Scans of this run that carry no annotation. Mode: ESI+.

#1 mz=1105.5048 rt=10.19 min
195.087 22
937.587 999
938.592 576
939.589 138
940.599 42

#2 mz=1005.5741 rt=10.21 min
659.358 20
681.355 16
937.587 999
938.476 16
938.589 599
939.596 148
940.598 62
959.565 34
960.573 20

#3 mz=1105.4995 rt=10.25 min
335.259 50
681.353 38
937.585 999
938.589 452
938.713 37
939.594 155
963.605 332
964.606 157
965.607 91
966.606 38

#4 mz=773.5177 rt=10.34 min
184.073 561
185.075 26
495.292 130
496.299 29
519.290 99
520.289 40
771.009 31
771.520 39
771.985 23
773.516 999

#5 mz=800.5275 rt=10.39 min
146.982 276
184.073 421
519.297 167
521.306 314
617.457 234
618.449 230
741.445 249
742.439 100
798.553 104
800.529 999

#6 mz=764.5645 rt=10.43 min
184.074 12
317.874 14
761.583 14
764.565 999

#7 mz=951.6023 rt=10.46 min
673.381 17
681.352 44
782.184 21
951.603 999

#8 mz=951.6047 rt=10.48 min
673.373 66
681.350 49
951.601 999

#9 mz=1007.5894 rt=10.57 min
659.359 21
683.368 26
939.500 28
939.602 999
940.606 547
941.613 162
942.608 29
961.583 25

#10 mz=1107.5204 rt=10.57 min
939.603 999
940.605 528
941.609 152
942.618 47

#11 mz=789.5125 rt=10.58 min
184.073 42
483.298 21
505.273 20
511.289 70
512.286 20
533.269 122
534.281 39
613.484 49
787.531 175
789.514 999

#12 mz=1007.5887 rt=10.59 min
811.483 55
812.486 59
939.603 999
940.607 584
941.606 221
942.596 54

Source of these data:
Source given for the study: food metagenome
Mass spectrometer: maXis
Study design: Food and beverage samples (tea, coffee, tomato, meat, milk and yogurt) were profiled by untargeted LC-MS/MS as part of a FoodOmics class project. The design is mainly a survey of food types, with some time-course tomato samples.
Preparation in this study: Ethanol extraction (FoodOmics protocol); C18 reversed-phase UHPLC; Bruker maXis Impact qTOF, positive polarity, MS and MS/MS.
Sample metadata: material: Green tea; extract: ethanol; method: C18 reversed-phase UHPLC, maXis Impact, positive mode
Dataset: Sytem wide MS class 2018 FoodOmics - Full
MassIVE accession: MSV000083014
